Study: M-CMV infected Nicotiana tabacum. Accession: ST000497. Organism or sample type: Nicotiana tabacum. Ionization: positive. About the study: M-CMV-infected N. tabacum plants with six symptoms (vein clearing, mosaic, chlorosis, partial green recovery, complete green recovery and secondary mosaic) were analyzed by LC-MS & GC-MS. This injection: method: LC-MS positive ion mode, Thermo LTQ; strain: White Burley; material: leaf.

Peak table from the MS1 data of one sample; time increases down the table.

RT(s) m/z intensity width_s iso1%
306 733.5 1.6e4 4 72
306 616.2 1.6e4 5 -
307 362.3 4.2e4 2 -
307 254.2 2.5e4 6 -
307 346.4 7.1e4 3 -
307 312.6 6.4e4 2 -
307 609.6 5.4e4 3 -
307 904.0 4.6e4 8 -
307 441.5 4.5e4 2 -
307 369.7 2.9e4 3 -
307 367.4 2.8e4 6 -
307 980.8 2.6e4 3 -
307 697.6 2.5e4 4 -
307 386.3 2.5e4 5 -
307 667.3 2.4e4 2 -
307 679.3 1.7e4 6 70
307 850.5 1.7e4 7 -
307 403.5 1.7e4 9 -
308 746.4 4.3e4 2 73
308 853.1 3.9e4 1 -
308 460.4 3.1e4 1 -
308 446.3 2.7e4 2 41
308 783.7 2.4e4 3 -
308 902.9 2.4e4 9 -
308 792.5 2.3e4 8 -
308 474.4 2.1e4 2 -
308 948.9 2.1e4 2 -
308 945.6 1.9e4 4 -
308 453.3 1.9e4 4 -
308 771.5 1.9e4 5 -
308 772.6 1.9e4 5 -
308 489.5 1.8e4 5 -
308 908.8 1.7e4 5 -
308 775.4 1.7e4 6 -
308 727.1 1.6e4 5 -
308 886.7 1.6e4 11 -
308 749.5 1.6e4 2 -
308 757.1 8.5e4 2 73
308 752.9 7.8e4 2 36
308 657.5 7.6e4 2 44
308 743.9 4.4e4 2 -
308 440.6 4.3e4 2 -
308 502.3 3.8e4 2 -
308 231.2 3.6e4 2 -
308 253.3 3.4e4 2 -
308 415.2 2.9e4 3 -
308 799.9 2.7e4 3 -
308 794.5 2.3e4 2 -
308 774.8 2.3e4 3 -
308 651.4 2.1e4 5 -
308 795.7 2.0e4 3 -
308 844.6 1.6e4 4 -
308 483.4 1.5e4 2 -
309 234.0 6.4e4 2 -
309 663.1 6.1e4 2 54
309 335.4 6.0e4 2 -
309 269.3 4.8e4 2 -
309 239.2 3.6e4 5 -
309 336.4 3.0e4 7 -
309 665.2 3.0e4 3 -
309 655.4 2.0e4 5 -
309 233.3 1.7e4 10 -
309 430.6 1.6e4 4 -
309 677.5 1.5e4 4 -
309 352.2 7.2e4 2 -
309 464.3 5.3e4 2 -
309 217.1 4.2e4 2 -
309 964.3 2.5e4 3 63
309 270.3 2.2e4 3 -
309 750.4 1.9e4 1 -
309 612.2 7.2e4 2 36
309 617.5 6.4e4 2 44
309 257.2 3.7e4 3 -
309 966.2 2.9e4 3 -
309 691.4 2.0e4 3 -
310 713.1 8.5e4 2 33
310 701.3 3.9e4 4 -
310 553.5 3.2e4 3 40
310 443.5 3.1e4 3 -
310 547.8 2.6e4 3 -
310 928.4 2.2e4 3 -
310 696.4 1.9e4 8 -
310 276.3 1.9e4 2 -
310 607.7 7.0e4 2 58
310 275.3 5.5e4 3 -
310 954.8 4.2e4 2 63
310 179.4 2.7e4 8 -
310 878.2 2.5e4 7 71
310 828.5 1.7e4 5 -
311 854.0 5.2e4 7 -
311 342.3 3.9e4 2 -
311 228.3 3.4e4 2 -
311 400.1 2.2e4 3 -
311 656.8 2.2e4 3 -
311 629.7 2.0e4 3 -
311 717.6 2.0e4 5 -
311 890.4 1.7e4 4 -
311 882.8 1.7e4 8 -
311 288.3 8.1e4 2 -
311 413.3 3.2e4 2 -
311 216.2 2.9e4 5 -
311 246.2 2.7e4 4 -
311 721.6 2.4e4 3 51
311 699.6 2.2e4 2 -
311 763.5 2.1e4 5 -
311 995.8 2.0e4 2 -
311 225.2 2.0e4 4 -
311 855.9 2.0e4 4 -
311 210.2 1.9e4 25 -
311 719.3 1.8e4 4 -
311 266.2 1.6e4 8 -
311 887.5 1.6e4 7 -
311 723.6 1.6e4 3 -
312 404.2 5.2e4 2 -
312 409.4 5.2e4 2 21
312 238.1 4.7e4 2 -
312 667.2 3.9e4 2 -
312 387.4 3.3e4 2 -
312 567.5 2.1e4 2 -
312 403.5 2.1e4 3 -
312 693.2 1.7e4 2 -
312 294.3 7.9e4 2 -
312 469.5 7.4e4 1 -
312 903.6 6.8e4 4 -
312 484.4 3.5e4 2 -
312 229.2 3.3e4 4 -
312 621.5 2.0e4 18 -
312 468.6 7.9e4 3 -
312 249.3 6.7e4 3 -
312 310.3 6.5e4 2 -
312 195.1 4.9e4 5 -
312 407.4 4.7e4 4 33
312 369.4 4.1e4 5 -
312 483.7 3.8e4 4 -
312 260.2 3.1e4 3 -
312 489.5 2.5e4 2 -
312 283.3 1.8e4 2 -
312 836.9 1.7e4 4 -
312 191.2 1.6e4 23 -
313 265.3 4.6e4 2 -
313 300.4 3.0e4 3 -
313 881.7 2.1e4 7 -
313 261.2 1.9e4 3 -
313 127.1 1.6e4 10 -
313 981.3 8.5e4 2 -
313 299.3 8.2e4 2 -
313 478.3 6.6e4 2 -
313 317.3 4.6e4 2 -
313 368.6 4.3e4 2 -
313 308.3 3.2e4 3 -
313 979.3 3.0e4 2 -
313 320.3 1.9e4 8 -
314 379.4 7.0e4 2 24
314 727.1 6.5e4 2 44
314 724.3 4.0e4 2 -
314 381.4 3.1e4 2 -
314 457.3 3.1e4 3 -
314 590.4 2.3e4 4 -
314 456.6 2.2e4 2 -
314 263.3 1.8e4 4 -
314 397.5 2.2e4 3 -
314 534.7 1.9e4 4 -
314 807.8 1.9e4 6 -
314 683.3 5.9e4 2 -
314 684.2 4.4e4 3 -
314 397.2 2.7e4 2 -
314 383.2 2.7e4 3 -
314 420.4 2.3e4 2 -
314 901.1 2.1e4 5 -
314 412.4 1.5e4 6 -
315 377.2 7.5e4 2 -
315 335.4 7.5e4 2 -
315 378.0 6.6e4 2 -
315 363.4 2.5e4 2 -
315 817.6 1.6e4 3 76
315 992.8 1.6e4 5 -
315 396.4 1.5e4 9 -
315 315.4 3.7e4 2 -
315 877.8 3.7e4 3 -
315 887.1 1.9e4 6 -
315 684.6 1.9e4 3 -
315 444.4 1.7e4 4 -
315 399.4 1.6e4 1 -
316 729.6 7.3e4 2 60
316 607.6 5.5e4 5 -
316 856.6 5.3e4 3 60
316 293.4 4.5e4 2 -
316 724.4 2.7e4 2 66
316 477.7 2.6e4 2 -
316 619.1 1.8e4 2 -
316 928.8 1.7e4 3 -
316 663.0 6.7e4 2 -
316 356.2 5.7e4 2 -
316 667.4 5.6e4 3 -
316 307.2 4.1e4 2 -
316 799.4 3.6e4 2 -
316 879.8 2.7e4 4 -
316 373.5 2.5e4 4 -
316 385.3 2.3e4 4 -
316 640.2 2.2e4 3 60
